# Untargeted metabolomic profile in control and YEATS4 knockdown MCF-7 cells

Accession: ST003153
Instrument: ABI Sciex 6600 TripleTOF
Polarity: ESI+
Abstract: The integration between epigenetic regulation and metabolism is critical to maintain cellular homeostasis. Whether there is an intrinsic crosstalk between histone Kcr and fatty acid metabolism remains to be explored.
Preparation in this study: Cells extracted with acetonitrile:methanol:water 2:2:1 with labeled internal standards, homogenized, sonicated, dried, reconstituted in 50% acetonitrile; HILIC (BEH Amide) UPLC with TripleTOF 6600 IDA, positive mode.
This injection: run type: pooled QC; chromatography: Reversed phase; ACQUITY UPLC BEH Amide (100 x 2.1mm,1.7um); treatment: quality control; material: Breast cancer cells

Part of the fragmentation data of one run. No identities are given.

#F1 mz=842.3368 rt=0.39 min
over 50% at m/z 473.9718.
15 to 50% at m/z 842.3411.
up to 4% at m/z 474.9850, 491.8214, 594.8147.

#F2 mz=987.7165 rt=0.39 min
over 50% at m/z 619.3572, 987.7097.
4 to 15% at m/z 152.9281, 197.9473, 203.8433, 223.9497, 246.9876, 250.9993, 255.9507, 264.9478, 298.7424, 303.0060, 473.9657, 842.3126.

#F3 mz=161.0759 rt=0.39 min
over 50% at m/z 116.0407.
15 to 50% at m/z 42.0313, 42.9612, 48.9837, 51.0448, 51.9950, 53.0112, 57.9592, 61.0056, 66.0289, 91.0501, 93.0468, 119.0820, 145.0449.

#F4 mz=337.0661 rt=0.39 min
over 50% at m/z 337.0631.
4 to 15% at m/z 49.9260, 66.0761, 68.9384, 109.1036, 154.0878, 156.8037, 174.7972, 182.0865, 247.0450, 255.0948, 257.1055, 257.9557, 266.0263.

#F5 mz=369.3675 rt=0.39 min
over 50% at m/z 95.0891, 109.1051, 135.1196, 147.1205, 161.1378, 369.3651.
15 to 50% at m/z 81.0717, 83.0860, 119.0884, 121.1029, 123.1202, 133.1047, 149.1372, 175.1542.

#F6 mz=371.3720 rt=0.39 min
over 50% at m/z 95.0891, 109.1036, 147.1188, 161.1378, 369.3597.
15 to 50% at m/z 81.0717, 101.0605, 111.0469, 129.0549, 135.1196, 149.1372, 175.1523, 215.1871, 371.3666.

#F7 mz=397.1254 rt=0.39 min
over 50% at m/z 111.0454, 275.0597, 289.0597, 371.3693, 397.1290.
15 to 50% at m/z 47.9977, 67.0541, 96.0894, 119.0869, 120.0935, 129.0533, 136.0999, 161.1306, 173.1308.

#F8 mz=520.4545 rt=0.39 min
over 50% at m/z 91.1188, 133.0934, 145.0719, 147.0779, 159.0679, 192.1320, 196.1580, 221.1487, 243.9227, 253.1368, 262.2280, 276.1656, 277.2105, 281.0683.

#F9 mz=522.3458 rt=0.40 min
over 50% at m/z 84.0843, 367.3503, 424.3689, 522.3413.
15 to 50% at m/z 86.0623, 97.1046, 111.1284, 136.1343, 149.1354, 175.1225, 182.1377, 183.0302, 320.7321, 366.3489.

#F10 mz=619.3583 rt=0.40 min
over 50% at m/z 250.9970, 369.3651.
4 to 15% at m/z 69.0715, 81.0743, 95.0877, 107.0916, 109.1036, 111.1180, 125.1369, 135.1179, 147.1205, 149.1372, 161.1324, 175.1597.

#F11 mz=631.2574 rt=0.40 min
over 50% at m/z 262.8952, 265.0096, 369.3786.
15 to 50% at m/z 118.1028, 123.1296, 142.9453, 147.1223, 161.1306, 173.1290, 175.1560, 191.1611, 204.0540, 251.0015, 604.2709.

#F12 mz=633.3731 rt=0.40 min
over 50% at m/z 265.0096.
15 to 50% at m/z 250.9970, 369.3678, 561.2894, 588.3032, 592.3494, 606.3177.
4 to 15% at m/z 121.1029, 147.1223, 215.1830, 365.3355, 367.3503, 383.3511, 579.3013.

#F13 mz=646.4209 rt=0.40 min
over 50% at m/z 548.4385.
15 to 50% at m/z 125.0819, 194.9925, 215.1933, 250.9926, 255.9283, 257.2362, 265.0027, 273.1053, 299.0291, 369.3705, 588.3168, 592.3323, 606.3386.

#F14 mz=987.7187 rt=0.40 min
over 50% at m/z 987.7141.
15 to 50% at m/z 619.3397, 938.2325.
4 to 15% at m/z 273.2516, 298.3733, 299.9606, 379.3250, 393.4826, 406.3399, 487.1512, 511.9355, 620.3649, 634.5481, 652.5195.

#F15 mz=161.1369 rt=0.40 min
over 50% at m/z 40.9694, 41.9585, 44.0662, 46.0069, 49.9344, 50.9044, 57.9870, 66.0301, 79.0250, 80.0389, 88.0237, 119.0805, 131.0285, 140.9230.

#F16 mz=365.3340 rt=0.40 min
over 50% at m/z 157.1048, 365.3302.
15 to 50% at m/z 53.0395, 67.0576, 74.0230, 77.0373, 79.0560, 81.0717, 83.0821, 89.0659, 95.0891, 107.0698, 121.1060, 255.2205.

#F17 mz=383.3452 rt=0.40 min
over 50% at m/z 81.0743, 95.0877, 121.1075, 123.1202, 159.1211, 161.1360, 201.1674, 383.3483.
15 to 50% at m/z 83.0885, 107.0887, 109.1065, 119.0854, 127.1177, 145.1092.

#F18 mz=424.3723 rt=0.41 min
over 50% at m/z 424.3776.
15 to 50% at m/z 55.0552, 81.0705, 85.0938, 95.0918, 97.1018, 117.0954, 133.1031, 137.1133, 141.1764, 147.1274, 149.0822, 157.1136, 159.1228.

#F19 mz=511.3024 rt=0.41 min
over 50% at m/z 142.9419.
15 to 50% at m/z 160.0905.
4 to 15% at m/z 71.0536, 80.9554, 95.0384, 104.0793, 109.0918, 152.1713, 190.9514, 211.9769, 269.2105, 390.7581, 400.7810, 435.1953.

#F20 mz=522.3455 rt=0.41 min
over 50% at m/z 84.0791, 137.0689, 142.9453, 424.3689, 522.3445.
15 to 50% at m/z 89.0566, 111.1165, 250.1317, 276.6983, 281.0542, 283.2520, 366.1123, 366.3167, 384.7612.

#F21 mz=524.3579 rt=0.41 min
over 50% at m/z 369.3570, 426.3892, 524.3539.
15 to 50% at m/z 73.0685, 84.0830, 102.9968, 124.8682, 136.1097, 180.0310, 186.2020, 239.0852, 253.2687, 261.9709, 263.0479.

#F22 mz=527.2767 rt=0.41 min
over 50% at m/z 158.9173.
15 to 50% at m/z 41.0235, 67.9096, 69.0306, 73.0265, 142.9402, 242.0278, 242.1962, 371.1066, 429.3835, 432.9992, 494.3866, 504.6892, 511.9610.

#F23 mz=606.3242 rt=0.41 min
over 50% at m/z 561.2828, 579.3047, 588.3202, 606.3177.
15 to 50% at m/z 70.8890, 158.9137, 298.8639, 350.0295, 356.8858, 360.8153, 363.3290, 381.3313, 382.3391, 406.0992.

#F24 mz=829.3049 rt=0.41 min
over 50% at m/z 784.2795, 829.2949.
15 to 50% at m/z 802.3133, 811.2869.
4 to 15% at m/z 132.0836, 268.8785, 329.2574, 376.8192, 381.3148, 399.3867, 410.4609, 424.6527, 458.3637, 491.1390.

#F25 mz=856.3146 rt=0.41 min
over 50% at m/z 829.3071.
15 to 50% at m/z 473.9749, 488.0108, 537.5042, 784.2717, 802.2894, 811.2990, 838.3120.
4 to 15% at m/z 111.9938, 182.0770, 257.7729, 277.8591, 375.0916, 380.7141.

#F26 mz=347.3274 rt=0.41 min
over 50% at m/z 98.9755, 101.0272, 195.8051, 233.2513, 235.8858, 242.0815, 242.8452, 243.8712, 244.7674, 245.2404, 245.8041, 245.9142, 329.1344, 337.1576.

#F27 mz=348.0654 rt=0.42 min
over 50% at m/z 98.9874.
15 to 50% at m/z 61.0265, 129.0581, 157.8878, 174.0604, 177.0041, 221.8243, 223.8887, 224.0780, 225.2513, 228.0314, 268.1140, 286.9204, 287.8591.

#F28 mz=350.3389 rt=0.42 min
over 50% at m/z 147.0830, 308.1429.
15 to 50% at m/z 57.0723, 62.9674, 63.8930, 89.0632, 100.0543, 101.0605, 120.0920, 126.8896, 151.1019, 153.0116, 153.8280, 157.0590.

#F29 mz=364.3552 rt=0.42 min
over 50% at m/z 57.0723, 89.0632.
15 to 50% at m/z 45.0363, 46.0349, 51.0434, 71.0879, 78.9910, 85.0899, 107.0770, 109.1021, 133.0901, 137.0623, 153.1020, 163.0864.

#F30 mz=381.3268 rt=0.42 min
over 50% at m/z 71.0879, 145.1024.
15 to 50% at m/z 45.0316, 54.9447, 81.0705, 89.0606, 93.0689, 121.0951, 135.1147, 136.0687, 151.0846, 159.1228, 226.1148, 336.1555.

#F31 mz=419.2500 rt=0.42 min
over 50% at m/z 71.0867, 149.0291.
15 to 50% at m/z 57.0734, 85.1067.
4 to 15% at m/z 43.0526, 86.0871, 93.0310, 125.0614, 201.1196, 278.0676, 288.0571, 307.1175, 329.7727, 357.0903.

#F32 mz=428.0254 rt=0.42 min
over 50% at m/z 268.1048.
15 to 50% at m/z 149.0291, 157.1312, 168.1649, 173.9769, 175.1207, 214.9316, 215.2036, 249.7850, 267.2632, 275.0107, 281.0400, 306.0249, 348.0655.

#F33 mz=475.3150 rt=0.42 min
over 50% at m/z 307.1199, 363.1924.
4 to 15% at m/z 133.1452, 195.1495, 217.0424, 251.0393, 265.7490, 268.1025, 376.1348, 378.3430, 419.2514, 446.9569, 447.9588, 461.3051.

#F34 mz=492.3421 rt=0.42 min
over 50% at m/z 363.1817.
15 to 50% at m/z 49.9429, 139.8188, 157.1329, 234.0510, 241.7677, 307.1175, 348.8342, 384.2101, 386.3258, 390.0972, 390.2555, 419.2457, 475.3220.

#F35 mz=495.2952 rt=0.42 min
over 50% at m/z 253.2039, 351.1847.
15 to 50% at m/z 69.0715, 109.1036, 157.0907, 158.1016, 159.1477, 163.8482, 169.1012, 195.1260, 371.3909, 397.3279, 408.0840, 489.5022.

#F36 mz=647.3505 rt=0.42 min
over 50% at m/z 73.0301, 265.0096.
15 to 50% at m/z 167.8971, 169.0463, 203.0495, 213.1613, 258.8955, 279.3298, 300.3453, 353.8207, 358.8239, 370.4274, 414.2308, 417.4003.

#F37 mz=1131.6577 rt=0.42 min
over 50% at m/z 522.7172, 647.4854.
15 to 50% at m/z 143.0209, 282.0163, 330.7049, 401.1131, 522.2706, 560.7269, 577.6079, 616.9288, 769.2391, 1001.8539, 1007.0563, 1044.9673.

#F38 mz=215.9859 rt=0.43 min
over 50% at m/z 133.9969.
4 to 15% at m/z 65.9776, 86.0910, 90.0285, 97.9950, 99.0482, 106.0242, 114.9594, 141.9726, 152.0012, 153.9723, 169.9783, 171.0591, 172.0807.

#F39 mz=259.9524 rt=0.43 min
over 50% at m/z 163.0810.
15 to 50% at m/z 50.9581, 57.0702, 66.9448, 81.0743, 85.0704, 93.0689, 96.8831, 107.0858, 111.1151, 112.1217, 133.9915, 135.0787, 145.0516.

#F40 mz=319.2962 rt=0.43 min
over 50% at m/z 157.0502.
15 to 50% at m/z 45.0363, 109.1006, 115.0423, 138.8434, 138.9991, 141.8485, 149.0857, 192.1476, 198.0462, 203.7630, 209.0326, 224.8486, 235.1423.

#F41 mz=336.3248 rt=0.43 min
over 50% at m/z 45.0344, 89.0632.
15 to 50% at m/z 57.0681, 69.0703, 79.0548, 81.0743, 83.0834, 97.1018, 109.1021, 115.0514, 125.0960, 133.0950, 219.1885, 244.1401.

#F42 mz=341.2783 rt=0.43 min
over 50% at m/z 234.1198, 307.1273, 309.9810.
15 to 50% at m/z 43.0360, 73.0457, 95.0233, 96.0976, 193.1346, 200.1124, 217.0859, 226.1846, 228.1099, 244.1049, 247.0583.

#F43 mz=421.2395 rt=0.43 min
over 50% at m/z 341.2845.
15 to 50% at m/z 76.9164, 85.0147, 89.0659, 109.1051, 121.9891, 254.1193, 279.7575, 281.9171, 282.2075, 285.3443, 316.2028, 319.8393, 389.4341.

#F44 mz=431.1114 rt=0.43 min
over 50% at m/z 261.0346, 431.1063.
15 to 50% at m/z 215.9857, 337.0682.
4 to 15% at m/z 74.0097, 98.9874, 119.0746, 148.0664, 151.0500, 153.0203, 185.0646, 197.0802, 257.1077, 349.1387.

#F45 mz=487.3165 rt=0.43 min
over 50% at m/z 375.1896.
15 to 50% at m/z 431.1238, 431.2522.
4 to 15% at m/z 57.0734, 79.0523, 168.2178, 236.9798, 258.9702, 261.0233, 319.1234, 354.8736, 355.1145, 375.0399, 397.0170.

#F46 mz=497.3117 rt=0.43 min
over 50% at m/z 353.1944.
15 to 50% at m/z 57.0702, 255.2138, 275.1389.
4 to 15% at m/z 66.0612, 117.0087, 159.0945, 218.1328, 247.1025, 294.3330, 298.8979, 300.7059, 375.1706, 431.2260.

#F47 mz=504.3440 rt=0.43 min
over 50% at m/z 375.1923, 431.2434.
15 to 50% at m/z 57.0702, 89.0646, 133.0885, 177.1200, 257.2520, 407.3718, 487.3125.
4 to 15% at m/z 85.1029, 110.0245, 116.9221, 178.0752, 234.1671.

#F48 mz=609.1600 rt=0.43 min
over 50% at m/z 136.0687, 358.8905, 375.1733, 473.9810, 609.1588.
15 to 50% at m/z 100.0444, 100.8501, 145.8873, 173.9547, 260.8757, 280.0702, 282.8878, 334.7192, 431.2755.

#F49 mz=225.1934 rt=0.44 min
over 50% at m/z 152.8392.
15 to 50% at m/z 49.0388, 91.0340, 93.0726, 96.0750, 99.0538, 112.0429, 112.8865, 127.9740, 129.0222, 131.9712, 138.0352, 145.8958, 171.9591.

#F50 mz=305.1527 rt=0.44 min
over 50% at m/z 57.0713, 81.0642, 136.0556, 168.9860, 175.7964, 177.8277, 180.0875, 180.9353, 181.2190, 186.9987, 191.8808, 207.1796, 213.1715, 259.1082.

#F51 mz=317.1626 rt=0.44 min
over 50% at m/z 147.0830.
15 to 50% at m/z 57.0713, 119.0915, 137.1002, 205.0308.
4 to 15% at m/z 111.9774, 121.0364, 149.1097, 163.0918, 209.8624, 210.0437, 210.7857, 237.1097, 261.1027.

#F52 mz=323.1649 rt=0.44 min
over 50% at m/z 55.0552, 67.0541, 95.0891, 107.0872, 223.9875.
15 to 50% at m/z 46.0320, 69.0738, 70.0290, 73.0421, 83.0821, 93.0717, 97.1060, 109.1051, 121.1013.

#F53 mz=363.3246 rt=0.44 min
over 50% at m/z 123.0563.
15 to 50% at m/z 89.0619, 102.0405, 113.0373, 205.0932, 217.1832, 233.1124, 235.1574, 239.0352, 240.1751, 242.1328, 249.0105, 250.1806, 250.7255.

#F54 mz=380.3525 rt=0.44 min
over 50% at m/z 89.0646.
15 to 50% at m/z 41.0397, 85.1016, 97.1046, 99.1202, 216.7878, 225.9373, 227.0266, 227.9062, 228.9321, 230.7687, 233.2411, 342.3549, 363.1603.

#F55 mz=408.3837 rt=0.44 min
over 50% at m/z 57.0713.
15 to 50% at m/z 45.0306, 71.0844, 248.0666, 249.0149, 249.8872, 250.1539, 250.7210, 252.9334, 259.1670, 260.0002, 293.0590, 334.1101, 391.1527.

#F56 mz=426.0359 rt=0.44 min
over 50% at m/z 426.0381.
4 to 15% at m/z 133.0869, 136.0638, 144.0564, 145.0753, 346.0287, 390.0639, 409.0186.
up to 4% at m/z 101.0563, 118.0570, 130.0499, 131.0615, 173.1049, 174.0993.

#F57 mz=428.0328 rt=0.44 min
over 50% at m/z 428.0304.
15 to 50% at m/z 426.0381.
4 to 15% at m/z 119.0623, 144.0615, 145.0703, 158.0751, 390.0695, 392.0510, 409.0044, 411.0021.
up to 4% at m/z 85.0640, 149.8176, 162.0256, 174.0585.

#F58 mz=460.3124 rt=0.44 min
over 50% at m/z 89.0606, 133.0901, 177.1182, 195.1358, 363.3344, 428.0333.
15 to 50% at m/z 71.0927, 73.0661, 77.0175, 82.0121, 85.1041, 91.1242, 151.0984, 213.2290.

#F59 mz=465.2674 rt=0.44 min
over 50% at m/z 385.3127.
15 to 50% at m/z 42.9705, 92.8589, 96.0274, 171.1413, 210.1618, 216.0910, 264.1158, 268.1278, 344.0264, 349.6825, 363.3103.
4 to 15% at m/z 46.0196, 48.9035.

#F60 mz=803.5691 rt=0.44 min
over 50% at m/z 649.5469.
15 to 50% at m/z 265.2727, 269.2220, 311.2418, 339.3012, 385.2990, 458.2915, 786.5363, 803.5797.
4 to 15% at m/z 121.0998, 135.1163, 163.1528, 170.1335, 187.1544.

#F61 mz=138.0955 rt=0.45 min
over 50% at m/z 43.0091, 44.0279, 45.0464, 48.9827, 68.0204, 78.0288, 82.0352, 93.0387, 94.0622, 95.0516, 101.1204, 122.0523, 123.0651, 124.8299.

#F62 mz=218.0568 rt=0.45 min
over 50% at m/z 138.0926.
15 to 50% at m/z 41.0424, 58.9163, 85.0730, 95.0754, 101.9838, 113.0657, 127.9286, 130.0339, 145.0736, 147.0575, 150.0533, 155.0260, 174.0789.

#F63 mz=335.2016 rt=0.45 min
over 50% at m/z 55.0541, 69.0715, 81.0743, 93.0703, 95.0891, 107.0901.
15 to 50% at m/z 43.0581, 45.0334, 46.9317, 47.8994, 57.0755, 59.0512, 70.0667, 71.0891.

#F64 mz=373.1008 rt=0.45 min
over 50% at m/z 123.0578, 137.0870.
15 to 50% at m/z 80.0500, 94.0668, 107.0363, 118.0539, 121.1029, 136.0769, 145.9077, 147.0711, 157.1083, 165.8095, 176.0742, 356.1269.

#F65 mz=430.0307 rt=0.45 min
over 50% at m/z 430.0244.
15 to 50% at m/z 61.9987, 123.0594, 136.0999, 138.0034, 145.0635, 147.0694, 187.1217, 267.0129, 268.1048, 271.7599, 299.3111, 324.9668.
4 to 15% at m/z 48.9428.

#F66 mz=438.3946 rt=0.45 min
over 50% at m/z 430.0477.
15 to 50% at m/z 56.9248, 101.9909, 126.8801, 133.1031, 200.2297, 271.8178, 303.3094, 318.2152, 319.2941, 363.6908, 372.1714, 417.7679, 431.2055.

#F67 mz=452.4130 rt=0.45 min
over 50% at m/z 136.0687.
15 to 50% at m/z 51.9166, 89.0579, 127.1589, 226.7619, 229.7493, 239.1048, 252.8261, 269.0330, 271.1162, 280.1313, 305.1675, 363.2835, 374.1804.

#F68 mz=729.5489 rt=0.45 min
over 50% at m/z 575.5190.
4 to 15% at m/z 458.2855.
up to 4% at m/z 111.1180, 237.2222, 311.2715, 430.2605, 577.5302.

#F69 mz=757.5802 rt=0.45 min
over 50% at m/z 603.5629.
15 to 50% at m/z 575.5258.
4 to 15% at m/z 221.0944, 281.0612, 458.3096, 503.1339.
up to 4% at m/z 74.0593, 82.0579, 95.0822, 246.2417, 265.2658, 288.9594, 294.9868, 303.8701.

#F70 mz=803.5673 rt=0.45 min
over 50% at m/z 649.5469.
15 to 50% at m/z 311.2418, 603.5491, 803.5557.
4 to 15% at m/z 67.0541, 117.0680, 135.1261, 265.2567, 283.2496, 293.2442, 339.2986, 367.2829, 458.2795, 786.5521.

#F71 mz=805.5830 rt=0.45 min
over 50% at m/z 651.5578.
4 to 15% at m/z 293.2394, 311.2566, 313.2657, 341.3104, 460.2944, 649.5469, 788.5556, 805.5768.
up to 4% at m/z 105.0666, 145.1058, 161.1360, 265.2590, 339.2909.

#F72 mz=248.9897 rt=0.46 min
over 50% at m/z 62.9773.
15 to 50% at m/z 40.9218, 79.8693, 114.0031, 123.0371, 156.9563, 158.1133, 161.0835, 162.8308, 162.9976, 167.0431, 167.8123, 169.8793, 207.0105.

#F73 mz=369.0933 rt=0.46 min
over 50% at m/z 261.0278, 275.0434, 369.0951.
15 to 50% at m/z 97.1018, 109.1051, 147.1188, 149.1354, 161.1395, 169.0299, 175.1542, 195.0808, 248.9861, 257.1032, 324.3363.

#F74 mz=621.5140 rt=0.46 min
over 50% at m/z 621.5135.
15 to 50% at m/z 105.0724, 131.0889, 261.0233, 339.2960.
4 to 15% at m/z 50.9360, 88.9678, 89.9034, 91.0584, 92.9334, 95.0863, 123.1171, 129.1316, 133.1015.

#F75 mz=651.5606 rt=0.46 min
over 50% at m/z 651.5578.
15 to 50% at m/z 93.0717, 621.5240.
4 to 15% at m/z 41.0442, 67.0576, 81.0717, 95.0863, 97.1004, 109.0845, 111.0514, 117.0696, 119.0900, 121.0998, 129.0693.

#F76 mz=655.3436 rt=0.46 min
over 50% at m/z 655.3407.
15 to 50% at m/z 599.2720, 651.5471.
4 to 15% at m/z 369.1923, 543.2016, 638.1287.
up to 4% at m/z 89.0593, 143.8928, 152.9351, 165.8222, 181.0280, 217.9710, 218.8495, 225.9669.

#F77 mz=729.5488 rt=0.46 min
over 50% at m/z 575.5224.
up to 4% at m/z 430.2401, 655.3515.

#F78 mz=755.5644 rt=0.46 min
over 50% at m/z 575.5292, 601.5482.
4 to 15% at m/z 263.2463, 265.2658, 430.2547, 618.4866.
up to 4% at m/z 151.1157, 166.8535, 172.8499, 221.8306, 237.2417, 247.2063, 249.9761, 252.1138.

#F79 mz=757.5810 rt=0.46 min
over 50% at m/z 603.5594.
4 to 15% at m/z 458.2795, 601.5447.
up to 4% at m/z 740.5393.

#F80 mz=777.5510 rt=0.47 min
over 50% at m/z 603.5525, 623.5298.
15 to 50% at m/z 339.2986, 432.2626, 760.5288.
4 to 15% at m/z 81.0717, 119.0869, 123.1218, 194.0262, 201.1694, 285.2351, 311.2492, 313.2831, 777.5482.

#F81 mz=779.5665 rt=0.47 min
over 50% at m/z 625.5422.
15 to 50% at m/z 287.2466, 458.2825.
4 to 15% at m/z 121.1075, 137.1364, 203.1937, 247.2483, 265.2658, 267.2288, 269.2451, 339.2960, 341.3156, 623.5368, 762.5222.

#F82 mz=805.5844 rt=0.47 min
over 50% at m/z 651.5614.
4 to 15% at m/z 293.2370, 311.2492, 313.2607, 341.3130, 397.3307, 460.3095, 625.5457, 788.5438.
up to 4% at m/z 91.0557, 194.0262, 339.3064, 430.2459, 805.5808.

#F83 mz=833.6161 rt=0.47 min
over 50% at m/z 651.5614, 679.5790.
15 to 50% at m/z 816.5834.
4 to 15% at m/z 135.1245, 311.2343, 339.2986, 341.2949, 397.3279, 460.2944, 475.4109, 552.3422, 657.6777, 788.5674, 833.6066.

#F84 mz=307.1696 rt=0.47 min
over 50% at m/z 67.0492, 69.0664, 81.0631, 85.0575, 93.0631, 95.0790.
15 to 50% at m/z 55.0492, 71.0459, 83.0873, 97.0513, 98.9824, 101.0512, 107.0817, 109.0979.

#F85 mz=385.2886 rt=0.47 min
over 50% at m/z 67.0576, 81.0692, 91.0557, 93.0730, 119.0884, 131.0889.
15 to 50% at m/z 40.0651, 69.0691, 79.0610, 95.0877, 130.0836, 135.1228, 161.1395, 295.2065.

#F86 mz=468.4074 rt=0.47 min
over 50% at m/z 89.0579.
15 to 50% at m/z 42.9144, 45.0353, 55.9861, 57.0702, 85.1041, 91.0584, 98.0472, 105.0752, 109.9832, 113.1374, 117.0498, 127.1304, 177.1125.

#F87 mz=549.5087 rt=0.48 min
over 50% at m/z 549.5087.
4 to 15% at m/z 57.0691, 71.0844, 81.0755, 83.0911, 85.1029, 95.0877, 97.1046, 109.1036, 111.1210, 121.1106, 123.1155, 135.1245, 239.2439.

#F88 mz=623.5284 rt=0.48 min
over 50% at m/z 623.5298.
15 to 50% at m/z 511.2712, 549.5153.
4 to 15% at m/z 67.0576, 69.0738, 78.8787, 95.0891, 111.1165, 119.0854, 123.1202, 135.1196, 221.0881, 313.2831, 339.3012.

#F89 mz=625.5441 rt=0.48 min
over 50% at m/z 625.5493.
15 to 50% at m/z 339.3038, 623.5403.
4 to 15% at m/z 57.0553, 67.0564, 69.0726, 71.0915, 81.0768, 85.1003, 203.1877, 236.0397, 265.2658, 478.4217, 608.4479.

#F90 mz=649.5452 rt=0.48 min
over 50% at m/z 649.5361.
15 to 50% at m/z 339.2909, 625.5281.
4 to 15% at m/z 53.0610, 77.0360, 79.0548, 81.0743, 109.1036, 133.0901, 157.1100, 247.2505, 265.2635, 495.4496, 518.5709.

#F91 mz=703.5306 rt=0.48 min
over 50% at m/z 549.5087.
4 to 15% at m/z 649.5576.
up to 4% at m/z 430.2517.
